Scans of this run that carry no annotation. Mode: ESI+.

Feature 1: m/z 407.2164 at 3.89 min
405.1956 273
389.1964 235
318.1845 114
295.0909 114
294.1293 168
293.1376 128
293.0584 102
291.1619 176
281.2112 102
280.1518 162
275.1187 118
265.1434 122
252.1280 244
251.1242 1000
247.1409 146
247.1081 110
233.1126 138
226.0527 104
207.1045 110
205.1353 106
189.0861 104
183.0535 122
179.0852 130
167.0965 114
167.0668 166
159.1324 108
157.0920 106
152.0069 122
151.0448 102
141.0678 102
137.0571 150
131.0716 134
121.1011 184
115.0511 194
111.0403 160
109.0606 108

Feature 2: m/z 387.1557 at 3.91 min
323.0921 423
322.0827 428
309.1136 534
307.0903 402
306.0848 467
305.0798 729
294.0865 778
293.0750 537
282.0855 359
278.0948 379
277.0869 562
276.0746 440
275.0709 405
262.0561 598
261.0525 478
250.0607 379
249.0890 522
248.0799 455
247.0772 391
235.0736 405
234.0673 630
233.0644 394
219.0813 493
218.0695 411
210.0674 373
207.0779 452
206.0745 551
205.0645 647
203.0876 499
202.0782 557
189.0693 426
179.0850 434
177.0618 478
167.0720 1000
160.0505 373
146.0378 376

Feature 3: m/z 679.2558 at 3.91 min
677.3614 418
589.2773 271
453.2024 303
413.2784 271
407.1987 348
377.1581 320
367.2051 467
366.1909 279
365.2249 303
365.1877 348
351.2174 811
350.2044 320
349.1945 594
349.1580 377
337.1923 340
336.1872 569
335.1795 1000
323.1071 295
321.7133 291
309.1105 389
279.1542 324
267.1537 316
265.0843 402
259.1379 266
253.1244 357
239.1242 336
218.1388 266
197.1273 283
181.0495 910
167.0701 791
159.1201 369
157.0974 516
155.0854 299
137.0975 340
131.0849 365
125.0967 361

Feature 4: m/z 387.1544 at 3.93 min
307.0964 392
305.0779 616
293.0797 523
291.0953 389
279.0619 422
277.0867 896
266.0890 504
265.0866 501
262.0632 532
261.0558 625
259.0766 378
251.0700 545
250.0584 375
249.0841 488
248.0849 441
247.0757 485
237.0895 436
235.0714 781
234.0657 869
233.0585 803
231.0800 521
223.0741 375
220.0848 718
219.0826 835
206.0718 762
205.0667 570
202.0800 438
192.0699 455
191.0836 422
190.0763 433
189.0690 501
179.0812 567
178.0775 523
175.0747 425
167.0702 1000
133.0648 447

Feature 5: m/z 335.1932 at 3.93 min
277.0815 653
274.2882 639
261.0958 598
246.1463 611
245.1178 722
235.0610 653
233.1593 583
229.0540 569
226.0094 778
209.0426 709
207.0663 639
203.0351 680
200.0389 667
191.0986 598
188.0840 625
175.0947 667
173.0979 680
168.0517 639
167.0720 1000
161.0248 709
159.1500 667
157.1020 722
153.0630 806
149.0546 667
147.0465 598
137.0532 750
130.0650 598
122.0418 764
121.0333 598
115.0618 598
108.0268 583
107.0452 764
106.0374 722
104.0624 917
97.0657 598
94.0432 694

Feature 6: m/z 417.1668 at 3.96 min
381.2434 125
351.1320 143
254.0513 143
219.0943 139
217.0840 454
217.0534 231
209.1202 162
205.0816 485
193.0885 129
191.0670 339
190.0607 268
181.0491 511
173.0597 652
167.1073 123
167.0686 1000
163.0740 188
161.1355 131
161.0590 182
151.0775 170
151.0431 215
148.0523 168
145.0662 511
141.0985 129
133.0644 151
130.0401 161
127.0546 176
125.0624 186
123.0448 172
117.0661 217
115.0530 172
111.0404 164
110.0375 155
105.0694 155
103.0533 237
102.0456 161
49.0291 133

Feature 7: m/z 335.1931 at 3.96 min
333.1673 1000
333.1121 388
320.2169 379
291.0568 388
275.1276 483
267.0742 431
264.7297 414
243.1416 405
237.0989 423
229.0991 440
225.1650 397
223.0742 414
216.1315 431
208.0489 457
207.0748 371
198.1085 397
193.1245 423
187.1360 474
176.1171 457
170.9747 552
163.0445 483
159.1324 448
157.0970 379
154.0857 379
151.0424 698
147.0826 371
140.0540 483
135.0468 371
124.0424 465
123.0434 371
115.0511 405
111.0110 423
108.9942 371
105.0848 440
105.0669 397
79.0657 414

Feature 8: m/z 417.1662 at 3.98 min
415.2025 166
315.0995 179
264.0658 145
263.1209 145
251.0658 147
217.1071 147
217.0874 320
209.0589 175
192.0739 141
191.0685 661
182.0523 294
181.0502 716
179.0764 151
175.0788 371
174.0665 186
173.0585 164
168.0784 179
167.0709 1000
163.0754 367
162.0689 156
161.0565 160
153.0616 205
151.0386 290
148.0522 427
147.0440 209
146.0330 200
145.0997 228
145.0686 290
133.0621 186
133.0281 171
131.0504 326
119.0867 175
117.0681 194
115.0557 264
106.0424 224
103.0520 409

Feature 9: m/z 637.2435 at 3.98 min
635.3638 411
635.3021 255
635.2042 347
621.3771 284
619.3264 394
533.2687 220
441.1490 301
440.1472 1000
437.2519 223
422.2119 223
419.2262 245
408.1242 223
395.2272 220
394.0855 206
363.1747 365
352.2090 284
351.2136 387
336.1851 259
335.1894 266
335.1141 280
320.8578 213
297.0639 227
296.0175 230
293.1743 358
291.1587 284
282.1871 230
282.1680 238
280.1619 206
279.1682 216
267.0822 234
263.1234 245
247.0582 220
235.1098 223
189.0561 287
145.0997 308
133.0980 298

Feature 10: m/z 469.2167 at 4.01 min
467.2597 1000
449.2544 537
425.2122 354
409.2388 304
395.1647 325
391.2245 238
381.1385 229
367.2077 321
349.2304 229
297.1075 254
295.1504 279
279.9388 233
279.1641 238
267.1157 313
265.1372 342
235.0945 354
229.0238 250
225.0724 279
209.0857 217
207.0937 379
201.0639 225
185.0905 221
182.0647 213
181.0454 479
173.0961 275
166.0724 221
165.1307 217
165.0891 250
163.0722 429
162.0886 213
149.0581 213
145.1188 233
143.0856 221
137.0567 383
125.0678 238
107.0485 250

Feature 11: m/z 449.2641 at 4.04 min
447.2907 401
447.2363 936
434.2274 481
433.2495 759
431.2394 492
405.2162 358
393.1814 342
391.2084 337
349.2011 455
347.1393 364
337.2093 342
335.1805 1000
308.1692 326
305.1719 332
291.1507 508
290.1481 332
283.1018 385
261.1310 599
257.1328 337
251.1234 417
249.1441 476
249.1095 433
245.1390 428
237.0498 310
227.1267 593
223.0889 321
191.1562 310
171.1068 401
169.1153 316
147.0463 316
145.0985 476
125.0957 310
121.0634 396
105.0689 636
97.0643 465
94.0758 316

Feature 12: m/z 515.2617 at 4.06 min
513.2360 1000
512.1868 262
497.2392 324
481.2724 271
455.2600 281
454.2439 252
453.2400 567
303.0935 248
293.1333 438
285.1241 305
277.1939 262
272.1547 276
267.1488 248
261.0924 262
256.0724 271
250.1024 262
249.1002 262
219.0089 252
209.1517 390
196.0815 252
184.0813 262
181.1241 267
175.1166 281
167.0711 248
166.0929 252
158.1130 286
151.0751 443
149.0952 290
148.0851 262
148.0682 276
135.0801 386
133.0231 414
131.0487 267
121.0879 271
121.0710 248
93.0708 305

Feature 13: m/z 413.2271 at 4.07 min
411.2207 590
333.1665 720
306.1305 500
261.1214 520
242.0173 580
217.0562 550
209.1201 670
207.0959 670
203.1049 520
201.1485 560
199.0778 550
193.1226 740
191.0727 850
189.0738 520
183.0641 500
177.1433 520
177.0684 530
175.0774 830
171.0742 540
167.1479 590
167.0659 730
163.0403 590
161.1027 510
159.0446 620
153.0531 910
140.0634 590
139.0790 500
133.0982 500
128.0656 510
123.0464 1000
119.0822 500
119.0527 530
109.1042 710
105.0730 490
71.0100 630
54.0575 490

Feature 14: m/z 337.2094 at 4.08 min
335.1819 1000
307.0950 184
291.1528 245
288.8489 184
284.1769 192
251.0909 212
249.1485 233
228.1038 241
208.1120 188
207.0805 257
205.0765 192
203.0681 237
199.0612 192
195.0609 188
190.0773 184
175.1130 216
167.0839 347
167.0655 318
151.0937 200
149.0938 192
149.0547 330
145.0661 192
133.0621 220
131.0815 335
128.0633 339
125.0967 204
123.0742 200
122.0373 347
119.0835 192
117.0864 188
112.9935 192
108.0619 237
107.0472 200
105.0669 343
85.0287 180
51.0391 220

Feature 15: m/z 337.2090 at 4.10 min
335.1796 1000
292.2012 187
291.1484 207
263.0659 195
247.1616 195
243.1819 187
240.9944 276
233.1501 240
227.0539 203
221.0561 260
211.1438 167
205.0708 175
205.0499 183
189.1271 167
181.1013 349
177.0895 220
176.1382 179
175.8664 211
168.0593 195
167.0400 167
161.1456 207
153.0925 171
145.0637 167
143.0826 199
137.0904 179
135.0768 244
133.0690 175
119.0841 183
117.0657 349
114.0211 167
111.0445 187
109.9158 191
107.0514 341
93.0716 167
91.0643 207
69.0646 195

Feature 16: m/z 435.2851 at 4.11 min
433.2502 1000
418.2674 648
417.2559 379
377.2303 407
335.1785 572
333.2053 621
306.0714 372
304.1965 359
295.1524 393
277.1410 400
275.1616 359
270.0789 428
251.1239 538
235.0955 386
187.0294 365
176.1276 365
175.0446 448
168.0748 407
164.9825 414
163.9599 365
160.1198 359
155.0796 372
146.0642 434
145.1140 386
144.0953 359
141.0803 386
134.0687 428
134.0457 428
131.0520 365
131.0361 393
125.0989 407
115.0767 393
108.0185 365
105.0648 386
101.0195 372
99.0447 428

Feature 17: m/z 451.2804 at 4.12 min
449.2458 428
434.2590 120
433.2539 208
431.2134 89
415.2532 92
397.1506 96
394.2221 106
393.2231 428
377.1935 201
352.1964 133
349.2002 209
347.1490 92
337.1942 135
336.1864 310
335.1819 1000
317.1646 146
306.1806 99
281.1323 136
273.1496 120
271.0764 109
267.1561 130
251.1277 294
249.1515 92
223.1394 89
222.1009 102
200.9736 89
169.0791 91
167.0715 101
165.0591 88
158.9768 107
157.1044 96
133.0987 131
107.0472 130
106.0721 107
53.9683 88
47.9379 101

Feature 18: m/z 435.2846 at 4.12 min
433.2477 544
417.2632 639
416.2343 304
399.2498 361
381.1927 277
362.1556 277
335.1824 524
305.1758 314
291.1075 419
286.0504 414
276.1618 356
263.1335 314
255.8111 283
251.1214 1000
238.8166 293
235.0943 424
221.0796 325
219.1221 277
208.1398 277
207.1405 293
196.0759 298
193.1216 283
191.0920 319
177.0861 304
174.1196 277
168.0979 330
157.1044 414
153.0703 293
151.0472 372
149.0595 408
147.0801 471
138.0677 346
137.0597 461
136.9018 288
133.0643 367
106.0414 277

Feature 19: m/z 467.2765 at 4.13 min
465.2752 511
465.2437 664
407.2523 174
391.2079 180
379.1958 261
321.1604 171
315.0847 177
309.1654 249
298.1320 177
293.1367 276
291.1521 165
283.1620 177
277.1025 228
266.1486 240
265.1432 180
264.1862 162
252.1216 234
251.1290 1000
250.1181 195
250.0677 162
233.1170 303
227.1047 168
207.0995 240
203.1105 201
179.1099 162
163.0342 159
159.0806 261
156.0270 168
149.0910 225
143.0302 171
142.0946 246
133.1020 162
125.0581 306
122.0549 171
105.0654 282
102.0500 171

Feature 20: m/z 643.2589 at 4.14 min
625.3320 121
417.1536 126
399.2381 109
387.1395 153
376.1255 104
368.1141 93
359.1559 110
335.1950 119
270.0887 117
253.0643 105
235.0982 113
219.0930 111
217.0845 134
208.0701 101
205.0814 98
197.0547 109
193.0542 170
192.0725 102
191.0684 413
182.0524 164
181.0498 1000
176.0432 126
173.0563 302
168.0711 122
167.1084 122
167.0699 849
165.0506 104
163.0756 176
161.1002 135
161.0625 178
153.0536 131
152.0805 105
131.0457 180
123.0448 101
115.0526 144
107.0473 146

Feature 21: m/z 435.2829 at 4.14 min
433.2551 727
433.2195 583
427.0391 283
418.2637 372
418.2299 238
417.2591 453
417.2171 292
377.2306 511
371.3528 328
363.1367 305
358.1141 233
335.1834 1000
325.6559 242
313.0620 233
297.0756 269
281.1379 233
263.1015 260
263.0789 287
251.1264 637
241.0809 233
223.1009 251
219.0855 283
210.1164 242
207.0892 233
194.1317 287
187.1121 260
183.1046 242
168.0542 238
161.0559 242
147.0464 247
145.0565 247
125.0915 233
123.0831 242
109.0968 269
107.0534 301
105.0730 233

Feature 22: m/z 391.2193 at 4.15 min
389.1882 653
375.2180 400
373.1951 1000
371.1996 340
349.2323 333
349.2025 360
319.0898 353
277.1411 340
269.7326 347
257.1046 347
255.1702 347
252.0782 340
251.0689 367
249.1109 373
243.0920 353
215.1066 353
212.9276 333
211.1120 327
201.0950 467
196.0009 360
184.0746 340
183.0912 333
181.0974 340
171.1151 400
165.1256 340
165.1006 380
159.1249 327
153.0952 347
151.1182 327
149.0294 526
147.0453 327
139.0556 367
119.0832 646
91.0549 333
71.0369 400
70.9966 433

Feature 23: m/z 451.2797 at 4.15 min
449.2484 684
434.2536 137
433.2509 433
424.8351 98
402.1799 84
399.2302 90
393.2246 231
377.1999 217
375.2238 95
349.1919 101
336.1840 120
335.1839 1000
309.6618 90
309.1683 154
305.1726 126
301.2196 87
295.1509 181
291.1546 163
275.1465 110
261.1143 104
251.1272 176
245.1364 112
227.1268 115
208.1010 81
207.0940 129
195.1061 91
192.1116 97
189.1272 84
167.0688 82
151.1084 119
151.0742 112
147.0788 87
145.1030 116
143.1087 120
109.0246 95
95.0865 107

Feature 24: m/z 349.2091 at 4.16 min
347.1805 1000
333.1740 348
331.1863 645
318.1812 326
293.2084 369
267.0905 376
255.1470 454
251.1229 539
237.0409 333
227.0990 454
210.0560 340
192.1199 319
188.8675 340
185.7784 383
179.0746 326
177.1294 418
175.0818 397
161.0977 340
155.0599 333
153.0314 326
151.1183 390
149.1034 404
143.0826 404
135.0848 369
125.0523 340
120.0617 348
119.0835 390
116.0623 369
111.0831 326
109.0642 397
107.0577 319
105.0724 567
103.0526 340
101.0357 319
95.0839 397
64.0221 340

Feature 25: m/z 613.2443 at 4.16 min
611.3439 307
611.3327 165
610.3729 220
409.2143 176
385.1269 165
355.1164 177
337.1133 149
333.1744 154
324.0942 176
323.0924 589
295.0967 426
294.0888 181
293.0714 165
265.0897 238
257.1553 151
253.0851 172
252.0782 213
237.0822 163
235.0797 181
221.0976 168
219.0995 193
195.0625 145
194.0930 145
191.0705 470
182.0503 230
181.0500 1000
180.0791 152
167.0706 502
163.0977 151
163.0740 292
157.0672 172
153.0549 328
151.0389 241
131.0460 207
117.0671 145
95.0485 163

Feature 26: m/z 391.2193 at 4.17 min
389.2881 431
389.1927 1000
373.2005 836
342.2183 578
341.1152 440
291.1486 431
251.1100 448
239.0744 448
238.1106 543
219.0738 457
213.0350 448
212.0812 448
203.1051 466
201.1007 534
191.0382 448
187.0382 448
172.1443 457
169.1000 526
166.0879 569
165.0779 543
163.1461 431
158.0757 457
156.0917 440
148.0489 793
138.0491 560
137.0556 422
126.1175 448
123.0790 448
122.0484 500
117.0628 440
111.0781 422
109.0648 457
107.0864 733
103.0536 500
93.0659 422
46.9545 474

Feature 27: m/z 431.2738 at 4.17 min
413.2135 875
410.2279 352
336.1498 347
332.1149 312
319.1526 472
317.1334 403
291.1973 307
291.1201 438
267.1165 386
266.1554 307
262.1145 381
261.1091 1000
247.0895 324
245.1395 477
235.1447 432
227.1282 949
191.0623 591
182.0595 330
179.0377 307
171.1018 466
167.1146 358
167.0682 489
161.0574 460
155.1126 381
149.0954 426
146.0667 341
127.1066 312
126.0595 324
125.0967 693
123.0802 528
121.0618 324
120.0857 307
118.0935 307
111.0425 324
99.0784 312
85.0838 312

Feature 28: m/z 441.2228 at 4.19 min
439.2448 188
351.2306 143
325.1571 141
308.7700 120
297.3360 124
281.1445 197
269.1319 127
267.1190 324
261.1117 1000
248.1051 124
245.1375 162
239.0977 120
231.1216 223
229.0990 129
219.1384 268
217.0035 124
211.0983 143
208.1206 129
198.0747 117
197.0742 275
197.0099 129
193.0884 129
178.0594 120
171.1411 124
166.0750 124
161.0590 127
161.0244 120
159.0922 164
157.0902 186
156.0941 148
135.0398 193
133.1036 132
132.0547 129
128.0633 214
68.8895 127
46.9476 132

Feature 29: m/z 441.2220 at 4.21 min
439.2724 293
439.2251 327
423.2001 380
393.1895 283
383.2065 293
329.0521 307
321.1069 258
302.0972 400
293.0821 278
275.0723 312
267.1223 278
261.1093 1000
251.0828 307
245.1363 302
231.1170 346
224.9073 258
209.0482 258
202.0576 254
201.1004 293
197.0831 449
195.1303 390
187.0751 254
179.1090 258
174.0802 254
173.1317 419
171.1045 400
161.0962 405
157.0922 268
156.0866 254
153.0530 273
150.0931 283
135.0826 312
125.0619 449
105.0709 288
101.0616 258
76.0239 273

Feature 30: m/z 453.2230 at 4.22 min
451.2658 1000
449.1722 83
448.1234 83
436.2657 111
434.2536 196
433.2522 212
433.0678 83
405.1801 111
393.2284 93
335.1815 208
309.1683 126
307.0948 85
291.1909 134
273.1923 90
268.0791 90
266.1072 108
265.0987 180
261.1037 113
230.9296 82
219.1354 88
209.0822 229
197.0517 88
195.1027 101
191.0765 85
188.1165 87
174.1091 91
171.0970 132
157.0994 93
155.0850 106
147.1195 83
133.0643 91
117.0713 85
111.1032 103
109.0657 90
67.8863 96
46.9176 83

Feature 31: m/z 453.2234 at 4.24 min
451.3108 340
451.2641 1000
450.2610 195
437.2285 131
434.2566 244
433.2549 214
357.0534 138
335.1771 204
318.1737 133
309.1660 163
293.1672 167
277.1044 155
268.1703 133
267.1552 160
265.1113 175
261.1060 163
251.1279 261
247.8525 131
243.1414 138
241.1023 143
227.0987 131
209.0776 227
205.1220 163
197.0517 160
196.0954 138
193.1243 200
185.0200 150
181.0892 131
179.1037 246
167.0759 128
157.1029 145
149.0935 135
143.0809 158
142.9374 143
141.0677 143
55.0725 143

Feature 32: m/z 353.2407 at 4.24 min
351.2136 1000
318.1667 136
316.1975 128
299.2111 144
275.1713 141
257.0498 157
253.1653 120
231.1502 171
225.1490 144
225.0475 133
224.0284 165
209.0683 125
205.0906 120
193.1271 131
191.0978 152
189.0969 141
186.0249 136
183.0184 144
179.1008 131
171.1150 120
164.0795 120
149.0765 141
137.0135 139
135.1184 125
135.0744 157
135.0513 136
123.0455 144
120.0790 128
117.0721 133
109.1042 117
108.0949 117
107.9420 125
107.0472 120
105.0719 179
101.0775 189
95.0484 203

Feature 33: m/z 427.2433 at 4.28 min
425.2524 1000
425.2227 528
416.1941 311
411.2183 497
378.2130 342
313.1077 367
304.7542 329
291.1213 311
285.1164 311
277.1884 311
275.1682 385
267.1202 640
262.1122 416
261.1098 497
234.0559 311
232.0492 311
231.0930 317
217.1481 385
209.1153 317
195.0997 497
191.0491 317
183.1100 354
167.0863 348
161.0951 584
159.1099 329
158.0531 311
153.0925 360
147.0850 441
139.1095 373
139.0837 336
135.9519 311
121.0675 510
118.9790 342
107.0849 348
107.0493 311
91.0528 305

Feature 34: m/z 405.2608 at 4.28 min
403.2489 126
403.2092 144
389.2383 142
388.2377 169
387.2777 148
387.2363 405
369.2332 282
295.1940 175
291.1597 132
277.1790 126
267.1573 148
246.1397 154
245.1369 795
228.1337 226
227.1286 829
223.0861 144
217.1433 1000
207.0949 150
193.1255 175
189.1149 327
172.1035 218
171.1020 803
161.1027 144
155.1093 124
153.0923 244
137.0974 230
135.0799 219
125.1189 132
125.0954 490
109.0980 175
108.0901 201
107.0865 307
105.0722 165
99.0427 124
97.1006 352
91.0533 191

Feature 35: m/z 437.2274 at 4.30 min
435.2611 1000
434.2278 252
417.2576 359
416.9978 179
377.2199 217
376.2047 183
367.0008 190
333.2319 176
309.1626 179
297.1304 245
295.1483 179
293.1357 252
261.1100 172
247.1300 179
233.9768 190
227.0296 196
217.0563 210
209.1143 283
208.0747 176
204.0839 176
203.0369 193
195.1009 269
186.8287 193
175.2077 176
174.0698 179
168.0717 196
167.0674 183
163.1359 183
159.1153 290
156.1239 183
147.0416 176
145.1212 203
123.0853 172
123.0435 176
106.0783 207
91.0529 196

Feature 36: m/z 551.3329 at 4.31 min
549.3770 535
549.3031 1000
548.2638 309
536.2877 270
533.2987 491
531.2944 322
505.2305 270
491.2682 365
435.2296 313
419.2332 270
417.2699 330
409.2190 291
393.2239 543
374.2017 283
351.1780 352
337.2050 374
336.1909 474
335.1851 491
333.1707 300
321.1320 287
319.1940 374
291.1555 422
279.1542 309
267.0904 357
263.0885 287
261.1100 317
256.1326 335
254.0966 270
251.1252 374
249.1513 291
235.0914 291
184.0705 752
181.0500 482
165.1327 426
165.0856 365
135.0809 339

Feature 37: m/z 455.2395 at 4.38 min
453.2650 246
452.2620 116
296.0823 120
285.1331 109
281.1365 145
279.1541 118
275.2242 133
268.1233 282
267.1173 979
246.1504 124
245.1407 128
235.1353 109
231.1110 128
229.0887 128
225.0983 118
213.1190 171
213.0671 109
212.0908 232
211.0937 1000
209.0473 120
203.0652 107
199.0696 109
179.0855 109
172.1070 204
171.0984 213
164.1050 124
163.1104 109
157.1019 114
153.0200 109
149.0279 118
135.0807 175
125.0972 215
107.0822 177
105.0656 112
97.0985 194
88.9457 109

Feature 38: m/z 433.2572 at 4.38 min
433.2550 384
431.2411 70
431.2014 97
416.2339 70
415.2325 131
398.2242 122
397.2227 95
377.1484 70
374.9828 56
297.1200 57
277.1356 69
246.1393 196
245.1377 605
228.1302 195
227.1285 1000
220.1198 60
199.0894 79
193.1216 65
189.1088 70
173.1527 55
171.1001 744
163.9853 68
157.1219 56
153.0904 203
146.0521 55
143.1077 91
137.0564 70
125.0970 180
125.0606 61
119.0857 62
107.0840 121
107.0431 73
97.1001 146
95.0904 83
93.0685 67
56.9222 54

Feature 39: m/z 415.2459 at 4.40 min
412.2760 138
397.2563 138
314.2380 135
306.2068 164
261.1070 205
252.9755 161
249.0781 132
228.1315 249
227.1280 1000
222.1513 138
207.1376 140
207.0661 140
191.1027 213
181.0500 135
181.0170 132
173.0921 146
172.1048 226
171.0987 815
167.1067 195
167.0740 140
163.1129 153
153.0887 327
151.1132 132
148.1480 146
137.0959 153
132.0912 187
126.0705 140
126.0481 140
125.0971 493
115.0553 146
108.0862 197
107.0844 265
105.0712 216
98.1044 223
97.1004 428
95.9151 146

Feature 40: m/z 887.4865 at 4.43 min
457.2326 104
456.2272 295
455.2246 1000
453.2253 33
267.1196 36
227.1264 33

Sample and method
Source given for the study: LapTop
MS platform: maXis
Study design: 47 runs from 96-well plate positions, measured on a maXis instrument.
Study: LapTop v2
